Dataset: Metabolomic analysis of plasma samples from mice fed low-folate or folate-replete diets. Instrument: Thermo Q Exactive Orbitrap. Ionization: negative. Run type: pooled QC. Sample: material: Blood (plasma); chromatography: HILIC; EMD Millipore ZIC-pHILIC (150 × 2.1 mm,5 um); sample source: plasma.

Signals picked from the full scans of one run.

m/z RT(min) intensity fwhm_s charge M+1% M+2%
166.062 0.39 2.7e4 16 - - -
132.057 0.59 5.1e4 6 - - -
166.062 0.59 3.3e4 30 - - -
148.052 0.59 3.2e4 18 - - -
166.048 0.73 2.4e4 70 - - -
166.062 0.98 2.8e4 7 - - -
517.854 1.06 2.5e4 54 - - -
106.041 1.10 8.9e4 5 - - -
136.052 1.10 3.6e4 18 - - -
148.052 1.10 3.2e4 4 - - -
166.062 1.10 2.7e4 11 - - -
134.036 1.10 2.4e4 8 - - -
196.867 1.16 5.9e4 86 - - -
343.065 1.24 6.2e4 86 - - -
474.844 1.36 8.7e4 85 1 36 22
370.870 1.36 3.6e4 25 - - -
292.892 1.38 9.0e4 85 - - -
166.062 1.38 2.8e4 19 - - -
212.835 1.40 4.7e4 59 - - -
214.833 1.42 5.6e4 92 - - -
167.054 1.44 2.6e4 36 - - -
194.869 1.46 7.1e4 91 - - -
366.015 1.48 1.8e5 8 2 29 -
367.014 1.48 1.7e5 7 2 32 -
368.012 1.48 9.3e4 6 - - -
365.017 1.48 9.1e4 9 - - -
169.835 1.48 5.2e4 13 - - -
143.916 1.48 5.1e4 93 - - -
167.837 1.48 4.7e4 10 - - -
171.832 1.48 2.9e4 6 - - -
479.321 1.50 4.2e4 6 - - -
279.735 1.52 1.6e5 17 - - -
298.083 1.52 9.9e4 8 2 37 -
907.540 1.52 8.6e4 6 - - -
669.077 1.52 8.4e4 7 - - -
590.448 1.52 8.0e4 8 - - -
671.074 1.52 5.9e4 9 - - -
772.532 1.52 5.7e4 8 - - -
280.744 1.52 5.3e4 8 - - -
461.251 1.52 4.1e4 6 - - -
909.556 1.54 2.1e5 12 1 65 -
98.510 1.54 2.0e5 12 - - -
745.509 1.54 1.5e5 11 - - -
881.525 1.54 1.5e5 15 1 53 -
773.540 1.54 1.5e5 15 - - -
98.396 1.54 1.2e5 10 - - -
618.481 1.54 8.3e4 12 - - -
765.533 1.54 7.9e4 10 - - -
127.898 1.54 7.0e4 46 - - -
871.542 1.54 6.4e4 8 - - -
769.509 1.54 6.3e4 9 - - -
604.464 1.54 6.2e4 9 - - -
98.508 1.54 5.9e4 8 - - -
667.079 1.54 3.8e4 9 - - -
534.303 1.56 1.6e5 8 - - -
738.512 1.56 1.5e5 22 - - -
626.275 1.56 1.5e5 13 - - -
489.279 1.56 9.8e4 8 - - -
531.443 1.56 7.9e4 13 - - -
901.370 1.56 6.1e4 9 - - -
95.283 1.56 5.5e4 10 - - -
287.733 1.56 4.7e4 6 - - -
899.572 1.56 4.3e4 7 - - -
893.581 1.58 2.4e5 13 - - -
746.517 1.58 1.8e5 15 1 65 -
284.260 1.58 1.8e5 16 - - -
282.281 1.58 1.5e5 9 - - -
763.518 1.58 1.2e5 17 - - -
890.558 1.58 1.2e5 6 1 48 -
736.524 1.58 1.2e5 13 - - -
573.455 1.58 1.1e5 10 - - -
365.344 1.58 8.0e4 8 - - -
96.735 1.58 7.5e4 6 - - -
93.732 1.58 7.2e4 7 - - -
791.548 1.58 6.2e4 8 - - -
329.192 1.58 5.9e4 5 - - -
619.484 1.58 5.5e4 6 - - -
653.305 1.58 5.3e4 6 - - -
696.474 1.58 4.9e4 6 - - -
775.553 1.58 4.7e4 9 - - -
226.182 1.58 4.0e4 8 - - -
429.375 1.60 2.2e5 16 1 44 -
473.284 1.60 2.0e5 9 1 29 -
764.529 1.60 1.5e5 17 - - -
911.570 1.60 1.3e5 12 1 46 -
94.069 1.60 1.3e5 5 - - -
125.900 1.60 1.3e5 15 - - -
328.287 1.60 1.2e5 9 - - -
561.492 1.60 1.2e5 13 1 56 -
264.210 1.60 1.2e5 9 - - -
288.239 1.60 1.2e5 8 - - -
434.310 1.60 1.1e5 9 - - -
91.178 1.60 9.1e4 8 - - -
836.549 1.60 8.6e4 10 - - -
771.524 1.60 8.5e4 12 - - -
254.250 1.60 8.5e4 7 - - -
574.456 1.60 7.7e4 12 - - -
236.179 1.60 5.6e4 6 - - -
781.565 1.60 5.1e4 5 - - -
96.511 1.60 4.3e4 6 - - -
99.402 1.60 3.9e4 6 - - -
578.490 1.60 3.8e4 6 - - -
337.312 1.62 1.8e5 13 - - -
742.542 1.62 1.7e5 21 1 43 -
96.288 1.62 1.3e5 18 - - -
533.459 1.62 1.2e5 13 - - -
503.412 1.62 1.2e5 14 - - -
864.545 1.62 1.1e5 13 - - -
593.481 1.62 8.0e4 5 - - -
456.276 1.62 7.4e4 12 - - -
96.399 1.62 6.7e4 17 - - -
353.201 1.64 2.3e5 13 - - -
250.195 1.64 2.0e5 8 - - -
313.079 1.64 1.8e5 20 - - -
501.396 1.64 1.7e5 14 1 48 -
695.471 1.64 1.5e5 18 - - -
499.380 1.64 1.3e5 17 - - -
286.223 1.64 1.3e5 14 - - -
575.471 1.64 1.2e5 18 - - -
804.559 1.64 1.2e5 16 - - -
327.225 1.64 1.1e5 9 - - -
722.518 1.64 1.0e5 16 - - -
719.469 1.64 1.0e5 10 - - -
865.549 1.64 9.9e4 8 - - -
136.863 1.64 9.4e4 18 - - -
96.735 1.64 8.7e4 9 - - -
94.180 1.64 7.8e4 6 - - -
576.475 1.64 7.7e4 8 - - -
91.066 1.65 1.8e5 18 - - -
93.621 1.65 1.7e5 17 - - -
832.576 1.65 1.4e5 24 1 59 -
397.228 1.65 1.4e5 14 - - -
339.328 1.65 1.1e5 12 - - -
758.574 1.65 1.0e5 15 - - -
616.469 1.65 8.6e4 13 - - -
441.254 1.65 7.5e4 12 - - -
812.550 1.65 5.7e4 10 - - -
93.956 1.65 4.0e4 9 - - -
766.545 1.67 2.5e5 20 1 66 23
698.490 1.67 2.5e5 16 - - -
756.561 1.67 2.4e5 23 - - -
473.365 1.67 2.0e5 17 - - -
722.490 1.67 1.6e5 14 - - -
774.548 1.67 1.5e5 14 - - -
721.484 1.67 1.5e5 22 - - -
723.499 1.67 1.5e5 20 - - -
297.281 1.67 1.4e5 20 - - -
750.551 1.67 1.3e5 15 1 45 -
335.191 1.67 1.2e5 16 - - -
90.952 1.67 1.2e5 23 - - -
728.527 1.67 1.0e5 8 - - -
577.486 1.67 9.3e4 12 - - -
739.516 1.67 8.7e4 13 - - -
106.041 1.67 7.4e4 14 - - -
96.286 1.67 6.6e4 12 - - -
260.208 1.67 4.9e4 9 - - -
447.349 1.69 2.4e5 16 1 36 -
896.603 1.69 2.2e5 28 - - -
388.157 1.69 2.0e5 14 - - -
672.472 1.69 1.8e5 15 - - -
279.164 1.69 1.7e5 13 - - -
794.560 1.69 1.7e5 16 - - -
529.427 1.69 1.4e5 15 - - -
790.546 1.69 1.3e5 13 - - -
279.358 1.69 1.2e5 7 - - -
724.505 1.69 1.1e5 15 - - -
79.957 1.69 1.1e5 71 - - -
475.381 1.69 1.1e5 20 - - -
321.244 1.69 9.9e4 14 - - -
93.845 1.69 9.3e4 24 - - -
311.260 1.69 8.0e4 7 - - -
93.732 1.69 7.9e4 7 - - -
71.013 1.69 5.7e4 7 - - -
312.173 1.71 2.3e5 12 - - -
295.265 1.71 2.3e5 17 - - -
355.266 1.71 2.3e5 16 1 26 -
447.136 1.71 2.2e5 14 - - -
367.287 1.71 2.0e5 17 - - -
725.515 1.71 1.7e5 32 - - -
419.318 1.71 1.6e5 10 - - -
357.281 1.71 1.5e5 15 - - -
332.269 1.71 1.4e5 14 - - -
463.344 1.71 1.4e5 18 - - -
449.365 1.71 1.3e5 16 - - -
70.314 1.71 1.3e5 15 - - -
224.179 1.71 1.3e5 10 - - -
740.527 1.71 1.2e5 16 - - -
761.551 1.71 1.2e5 20 - - -
477.396 1.71 1.0e5 13 - - -
780.560 1.71 1.0e5 18 - - -
471.349 1.71 1.0e5 14 - - -
254.214 1.71 9.9e4 7 - - -
860.608 1.71 8.3e4 14 - - -
319.229 1.73 2.1e5 10 - - -
792.545 1.73 1.9e5 22 - - -
196.985 1.73 1.6e5 10 - - -
369.981 1.73 1.5e5 9 - - -
417.302 1.73 1.4e5 16 - - -
673.486 1.73 1.3e5 21 - - -
390.241 1.73 1.2e5 20 - - -
